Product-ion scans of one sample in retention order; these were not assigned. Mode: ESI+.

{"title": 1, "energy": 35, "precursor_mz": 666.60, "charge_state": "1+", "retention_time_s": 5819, "mass": [200.77,346.02,399.24,403.11,415.56,443.32,521.21,549.13,593.36,607.26,621.35,631.65,649.36,650.37], "y": [10,8,14,15,16,9,12,8,20,14,23,10,100,21]}

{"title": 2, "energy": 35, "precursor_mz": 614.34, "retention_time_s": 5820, "mass": [307.51,333.56,415.29,425.03,547.04,553.18,564.98,572.22,573.10,578.18,579.23,595.27,596.52,597.24], "y": [11,7,16,7,10,9,9,9,11,7,7,8,34,100]}

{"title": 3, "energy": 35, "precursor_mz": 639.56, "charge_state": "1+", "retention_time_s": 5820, "mass": [333.43,369.30,371.34,372.33,387.21,388.22,389.27,390.44,406.94,604.73,611.66,612.61,621.40,622.50], "y": [15,24,20,18,40,15,66,47,61,16,25,21,76,100]}

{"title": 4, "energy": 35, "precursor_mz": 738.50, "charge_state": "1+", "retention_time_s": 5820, "mass": [598.46,599.48,615.66,666.28,721.57,722.61], "y": [43,100,3,2,3,3]}

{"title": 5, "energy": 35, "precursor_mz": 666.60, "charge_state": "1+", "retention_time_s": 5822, "mass": [387.35,391.14,415.38,417.28,421.45,423.32,439.57,443.32,453.65,535.48,567.44,630.93,649.44,650.72], "y": [13,10,23,16,9,11,11,12,10,12,9,11,100,12]}

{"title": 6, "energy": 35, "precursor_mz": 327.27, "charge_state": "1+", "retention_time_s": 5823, "mass": [110.53,128.98,129.92,143.00,155.12,214.09,227.10,228.13,249.23,250.23,282.24,292.27,309.42,310.26], "y": [2,4,2,2,3,6,3,5,2,8,6,6,11,100]}

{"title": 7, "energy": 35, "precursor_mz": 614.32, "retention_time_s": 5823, "mass": [221.10,283.28,307.21,409.12,415.20,564.60,569.43,572.20,573.31,578.36,579.14,595.39,596.22,597.28], "y": [12,21,19,11,17,11,12,27,21,20,11,20,55,100]}

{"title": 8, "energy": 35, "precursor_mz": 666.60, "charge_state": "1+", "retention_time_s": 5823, "mass": [235.99,387.27,463.39,534.68,619.50,623.40,632.52,633.32,636.72,637.43,639.78,650.38,651.38,652.41], "y": [11,14,16,12,11,11,26,24,11,13,19,100,53,14]}

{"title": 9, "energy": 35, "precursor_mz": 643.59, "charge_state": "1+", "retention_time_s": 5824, "mass": [221.05,336.41,353.18,371.27,415.46,421.40,441.23,459.32,595.46,599.03,608.57,609.38,626.30,627.21], "y": [5,10,4,6,5,5,5,100,4,5,7,4,27,19]}

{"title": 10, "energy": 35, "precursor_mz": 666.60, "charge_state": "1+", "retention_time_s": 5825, "mass": [283.46,311.55,387.21,413.44,415.35,431.26,443.46,445.33,481.17,497.67,526.37,561.43,649.49,650.51], "y": [13,12,12,11,18,12,11,11,11,11,14,11,100,14]}

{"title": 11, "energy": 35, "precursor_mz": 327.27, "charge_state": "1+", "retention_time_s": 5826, "mass": [128.80,129.90,143.01,143.95,155.10,214.14,228.06,249.32,250.24,282.30,292.26,300.24,309.28,310.21], "y": [5,2,3,3,2,6,5,5,7,4,5,3,11,100]}

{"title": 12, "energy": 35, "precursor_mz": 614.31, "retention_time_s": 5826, "mass": [305.41,307.77,415.43,429.26,554.38,564.44,568.05,572.17,578.32,579.04,583.15,595.47,596.37,597.34], "y": [9,9,32,8,10,9,9,19,12,15,7,21,47,100]}

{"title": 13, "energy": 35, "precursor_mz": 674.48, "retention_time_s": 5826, "mass": [345.33,347.21,409.26,415.17,474.63,561.23,613.70,621.09,624.78,638.69,655.60,656.40,657.23,674.85], "y": [21,14,12,14,13,13,14,20,14,31,82,100,13,12]}

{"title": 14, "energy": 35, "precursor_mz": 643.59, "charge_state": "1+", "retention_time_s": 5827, "mass": [221.00,254.90,336.26,336.90,337.75,415.23,427.15,459.20,586.20,608.29,609.16,625.88,626.86,627.64], "y": [4,3,6,3,2,5,3,100,3,4,3,5,23,5]}

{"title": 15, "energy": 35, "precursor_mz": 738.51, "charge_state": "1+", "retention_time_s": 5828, "mass": [597.46,719.46], "y": [100,3]}

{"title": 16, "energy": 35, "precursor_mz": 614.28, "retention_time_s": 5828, "mass": [307.41,371.24,415.23,421.21,425.25,496.31,501.34,539.51,572.46,578.47,581.67,595.26,596.50,597.36], "y": [13,9,23,8,8,17,12,16,28,12,8,17,33,100]}

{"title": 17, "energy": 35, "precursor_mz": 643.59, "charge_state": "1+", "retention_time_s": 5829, "mass": [308.49,335.28,336.35,370.91,459.24,475.37,524.27,548.12,563.16,591.40,608.29,613.13,626.48,627.36], "y": [3,4,3,9,100,2,3,4,3,4,3,2,14,21]}

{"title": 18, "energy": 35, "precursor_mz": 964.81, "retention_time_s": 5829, "mass": [431.26,471.32,624.03,670.39,701.35,709.80,739.98,748.28,780.68,828.39,918.13,946.40,947.02,949.30], "y": [45,79,55,88,99,77,47,47,63,50,47,100,54,47]}

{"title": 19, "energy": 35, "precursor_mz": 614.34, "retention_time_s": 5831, "mass": [307.46,359.10,406.70,415.23,429.30,543.46,546.94,552.56,560.70,565.05,572.28,595.40,596.53,597.35], "y": [10,11,12,23,11,12,18,10,13,13,39,32,47,100]}

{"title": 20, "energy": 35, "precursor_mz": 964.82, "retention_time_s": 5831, "mass": [424.32,452.32,614.41,626.68,634.01,658.55,701.31,752.65,809.69,901.56,904.47,946.57,947.32,949.09], "y": [36,33,30,53,51,28,100,25,31,50,34,89,29,47]}

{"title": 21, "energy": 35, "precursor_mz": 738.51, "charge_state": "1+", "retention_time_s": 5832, "mass": [598.57,599.54,721.49,722.36], "y": [40,100,3,4]}

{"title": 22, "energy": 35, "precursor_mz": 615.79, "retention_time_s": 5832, "mass": [307.45,333.43,361.57,423.22,425.31,448.83,469.41,519.95,541.30,547.34,553.33,579.63,597.40,598.31], "y": [25,20,19,15,19,16,19,17,20,14,15,20,100,93]}

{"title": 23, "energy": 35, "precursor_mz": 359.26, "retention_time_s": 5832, "mass": [133.06,149.06,210.98,247.28,251.21,265.21,269.09,285.04,299.18,315.25,323.26,341.20], "y": [3,3,3,7,24,12,3,2,3,5,4,100]}

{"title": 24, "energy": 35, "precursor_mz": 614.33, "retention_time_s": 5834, "mass": [315.07,395.55,397.22,415.31,470.06,525.63,568.16,572.43,573.23,578.68,595.82,596.66,597.49,614.06], "y": [20,13,13,32,24,15,16,19,18,24,55,96,100,17]}

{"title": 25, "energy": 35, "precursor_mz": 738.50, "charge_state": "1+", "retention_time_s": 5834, "mass": [597.50,719.87,720.62], "y": [100,4,4]}

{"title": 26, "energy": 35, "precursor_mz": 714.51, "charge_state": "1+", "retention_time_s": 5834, "mass": [345.17,477.47,569.31,573.56,615.35,627.62,642.62,654.32,669.69,672.93,695.64,696.64,697.40,698.48], "y": [2,2,2,100,3,2,2,6,4,5,9,14,9,4]}

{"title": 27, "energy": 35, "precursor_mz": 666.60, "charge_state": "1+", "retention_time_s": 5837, "mass": [311.50,314.89,370.25,504.33,563.51,592.10,606.29,613.06,616.87,629.98,631.16,634.25,648.41,649.45], "y": [13,13,12,11,10,16,19,28,16,22,18,21,100,26]}

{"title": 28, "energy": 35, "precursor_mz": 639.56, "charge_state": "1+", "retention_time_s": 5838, "mass": [205.11,218.91,249.21,301.26,369.32,371.33,387.27,389.28,391.31,406.75,407.56,611.55,621.44,622.28], "y": [9,8,12,8,16,35,57,97,8,56,10,25,100,7]}

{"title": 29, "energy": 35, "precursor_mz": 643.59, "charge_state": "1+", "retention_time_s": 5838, "mass": [335.51,336.52,411.15,431.11,473.24,499.63,509.49,545.57,585.44,596.97,597.82,608.36,625.18,625.81], "y": [94,29,18,22,22,25,17,18,31,29,18,40,100,53]}

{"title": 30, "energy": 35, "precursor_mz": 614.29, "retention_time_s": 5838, "mass": [176.95,333.31,415.26,417.31,480.56,512.07,529.03,547.05,567.42,572.13,573.26,595.49,596.48,597.45], "y": [6,11,7,5,5,7,7,5,5,16,7,12,22,100]}

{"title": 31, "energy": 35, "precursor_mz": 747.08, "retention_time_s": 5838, "mass": [359.50,403.38,431.11,460.25,575.69,661.58,682.94,687.69,693.34,696.38,700.48,710.84,728.45,729.36], "y": [12,14,15,12,18,12,12,12,13,14,27,20,36,100]}

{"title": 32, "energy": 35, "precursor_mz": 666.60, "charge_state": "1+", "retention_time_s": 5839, "mass": [297.30,337.56,524.23,558.02,564.43,604.54,617.38,620.14,630.41,631.23,635.17,636.45,648.38,649.49], "y": [12,17,18,16,15,12,19,19,31,32,21,15,100,77]}

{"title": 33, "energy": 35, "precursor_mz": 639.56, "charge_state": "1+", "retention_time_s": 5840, "mass": [205.04,218.96,317.43,359.33,369.32,371.28,387.17,389.28,406.91,435.18,578.87,595.25,611.62,621.43], "y": [11,6,6,6,20,30,31,100,48,6,7,6,15,92]}

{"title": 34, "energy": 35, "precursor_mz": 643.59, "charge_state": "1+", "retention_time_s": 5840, "mass": [308.25,335.52,336.46,345.11,380.94,401.49,415.05,555.50,557.42,585.57,597.19,607.38,625.41,626.28], "y": [12,100,38,10,10,9,10,12,11,14,11,25,59,13]}

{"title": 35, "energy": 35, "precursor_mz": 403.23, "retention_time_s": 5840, "mass": [151.08,152.92,170.78,216.92,255.23,268.90,272.98,283.41,327.63,328.95,360.90,371.29,384.19,385.32], "y": [4,11,2,4,2,4,15,4,4,100,6,3,2,13]}

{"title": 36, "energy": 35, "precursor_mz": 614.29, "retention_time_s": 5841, "mass": [305.45,309.16,315.43,361.40,415.32,509.42,515.47,553.45,572.19,573.06,578.44,595.45,596.25,597.28], "y": [6,6,5,7,17,7,5,6,9,8,8,17,54,100]}

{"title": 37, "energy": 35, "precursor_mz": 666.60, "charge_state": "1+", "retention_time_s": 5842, "mass": [251.28,311.49,313.24,321.38,368.69,385.34,442.32,585.19,592.08,600.26,605.58,617.56,631.38,648.32], "y": [14,18,18,20,15,15,17,21,23,16,15,21,34,100]}

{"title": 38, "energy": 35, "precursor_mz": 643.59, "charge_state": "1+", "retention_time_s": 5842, "mass": [335.37,336.51,530.46,541.84,555.41,585.87,597.55,602.29,607.04,608.66,615.31,625.33,626.28,643.51], "y": [59,14,10,17,13,12,12,14,21,11,12,100,30,13]}

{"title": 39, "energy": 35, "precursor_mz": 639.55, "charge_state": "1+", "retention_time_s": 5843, "mass": [205.03,369.23,371.33,373.36,387.24,389.30,405.02,406.49,407.12,429.93,565.42,611.57,621.48,622.68], "y": [9,24,13,5,24,82,6,25,22,7,5,18,100,6]}

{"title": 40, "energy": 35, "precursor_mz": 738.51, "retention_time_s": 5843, "mass": [597.45,719.50], "y": [100,3]}

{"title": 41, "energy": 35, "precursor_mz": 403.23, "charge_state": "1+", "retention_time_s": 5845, "mass": [212.94,216.98,268.91,272.87,328.46,329.07,361.03,385.30], "y": [3,3,7,18,14,100,16,2]}

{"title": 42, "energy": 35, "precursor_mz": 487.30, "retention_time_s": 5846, "mass": [245.95,332.24,339.31,357.08,359.15,397.36,399.02,407.42,429.48,437.51,464.85,467.17,468.56,469.29], "y": [18,17,19,26,22,19,20,19,24,17,22,22,32,100]}

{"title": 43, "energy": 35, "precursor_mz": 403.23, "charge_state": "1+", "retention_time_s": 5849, "mass": [153.05,214.04,268.80,269.83,272.90,273.84,329.06,330.06,354.96,361.90,386.35,386.99], "y": [3,3,4,7,6,9,35,100,2,13,5,2]}

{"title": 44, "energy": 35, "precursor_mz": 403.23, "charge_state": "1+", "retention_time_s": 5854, "mass": [212.91,268.87,269.83,272.81,274.00,328.35,329.10,329.94,344.38,361.29,362.02,386.40], "y": [2,2,6,11,6,3,37,100,2,3,12,5]}

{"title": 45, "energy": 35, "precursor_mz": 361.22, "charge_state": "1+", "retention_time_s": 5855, "mass": [184.89,258.95,286.81,343.19], "y": [9,100,9,9]}

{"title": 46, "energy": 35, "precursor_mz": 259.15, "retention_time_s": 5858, "mass": [135.30,148.98,159.08,168.84,174.96,185.00,201.19,203.01,215.12,217.13,223.03,227.30,231.09,241.14], "y": [9,5,9,5,5,100,8,12,10,16,5,7,18,25]}

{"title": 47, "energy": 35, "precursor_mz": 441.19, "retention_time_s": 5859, "mass": [134.80,253.17,255.06,293.29,367.15,367.90,385.96,395.14,397.47,399.30,422.51,423.51,426.09,432.01], "y": [7,7,9,8,10,100,22,19,10,10,19,31,11,7]}

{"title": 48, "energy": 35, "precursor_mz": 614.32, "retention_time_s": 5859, "mass": [270.86,305.39,309.39,333.23,334.13,415.22,529.48,553.45,555.38,572.13,572.92,595.81,596.79,597.48], "y": [9,9,10,15,14,30,10,14,14,9,13,26,100,66]}

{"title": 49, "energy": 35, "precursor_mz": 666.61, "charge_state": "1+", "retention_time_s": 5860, "mass": [270.98,285.28,295.13,311.47,335.41,401.39,415.36,439.42,607.44,617.79,621.56,623.54,635.37,649.50], "y": [7,7,6,6,8,6,12,9,12,6,13,14,6,100]}

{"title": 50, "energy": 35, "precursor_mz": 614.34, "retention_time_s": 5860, "mass": [307.36,333.28,353.07,415.34,547.36,568.95,572.31,573.27,578.43,579.43,582.83,586.39,595.93,597.37], "y": [10,8,10,33,9,8,20,12,7,8,6,9,49,100]}

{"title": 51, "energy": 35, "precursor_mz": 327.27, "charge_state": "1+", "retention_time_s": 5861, "mass": [96.90,111.06,128.98,129.91,144.00,214.13,228.03,249.36,250.27,282.26,291.68,292.32,309.21,310.25], "y": [3,2,3,3,3,5,5,3,7,6,2,3,7,100]}

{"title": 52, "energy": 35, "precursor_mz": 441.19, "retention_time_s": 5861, "mass": [201.14,279.31,295.47,309.41,367.87,369.03,381.25,385.86,395.16,397.75,403.87,404.80,422.50,423.42], "y": [6,8,6,5,100,6,7,21,7,7,7,6,9,18]}

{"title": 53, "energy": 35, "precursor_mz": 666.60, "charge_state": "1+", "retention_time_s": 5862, "mass": [203.07,311.51,576.28,580.90,599.64,608.56,610.59,620.24,632.18,634.10,635.59,648.21,649.12,657.92], "y": [21,16,18,14,19,23,17,29,14,14,42,100,29,13]}

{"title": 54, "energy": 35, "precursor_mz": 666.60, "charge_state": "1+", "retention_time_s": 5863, "mass": [251.30,403.16,425.38,439.34,463.39,535.25,575.64,593.37,607.43,611.28,621.66,631.46,632.36,649.45], "y": [10,9,9,11,14,12,9,18,13,10,13,12,10,100]}

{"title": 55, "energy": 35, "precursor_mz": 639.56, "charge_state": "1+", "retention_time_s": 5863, "mass": [218.88,283.28,311.34,316.97,369.33,371.16,387.15,389.27,404.69,406.86,551.54,579.42,611.54,621.42], "y": [7,6,6,5,7,20,32,100,7,41,5,8,20,84]}

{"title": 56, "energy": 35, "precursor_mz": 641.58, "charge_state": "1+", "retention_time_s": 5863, "mass": [323.38,333.36,335.45,336.47,371.44,547.34,553.32,565.08,583.55,594.45,609.15,624.91,625.57,626.61], "y": [13,12,100,24,21,10,12,10,11,16,14,41,56,14]}

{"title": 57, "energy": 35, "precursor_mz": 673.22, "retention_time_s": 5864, "mass": [395.41,420.26,427.31,450.01,545.41,584.10,603.14,614.76,621.31,627.43,636.27,637.39,654.40,655.31], "y": [11,13,13,10,10,14,11,10,9,12,14,28,100,58]}

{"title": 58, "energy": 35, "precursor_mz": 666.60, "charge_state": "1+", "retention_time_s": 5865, "mass": [311.32,357.97,385.17,394.36,592.29,599.73,606.64,610.56,617.15,630.48,647.78,648.47,649.46,650.73], "y": [14,11,12,13,16,11,14,11,11,14,26,100,14,11]}

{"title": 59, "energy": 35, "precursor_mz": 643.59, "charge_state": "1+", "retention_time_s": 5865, "mass": [308.24,329.15,334.68,335.37,336.45,337.46,483.21,513.44,525.47,583.28,609.29,624.38,625.41,626.36], "y": [8,8,8,100,28,11,7,8,9,8,8,11,34,8]}

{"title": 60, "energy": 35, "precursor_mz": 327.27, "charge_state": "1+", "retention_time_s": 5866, "mass": [96.99,129.84,143.95,184.00,213.14,214.11,228.15,249.15,249.99,268.24,282.21,292.25,309.55,310.29], "y": [3,3,3,2,3,5,6,2,7,2,13,3,13,100]}

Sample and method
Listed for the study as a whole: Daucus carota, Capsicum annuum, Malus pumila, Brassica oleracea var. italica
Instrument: LTQ-FT (Thermo Fisher Scientific)
This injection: organism: Malus pumila; isolate: KDRI2022_SE62_KP001; tissue: fruit
Dataset: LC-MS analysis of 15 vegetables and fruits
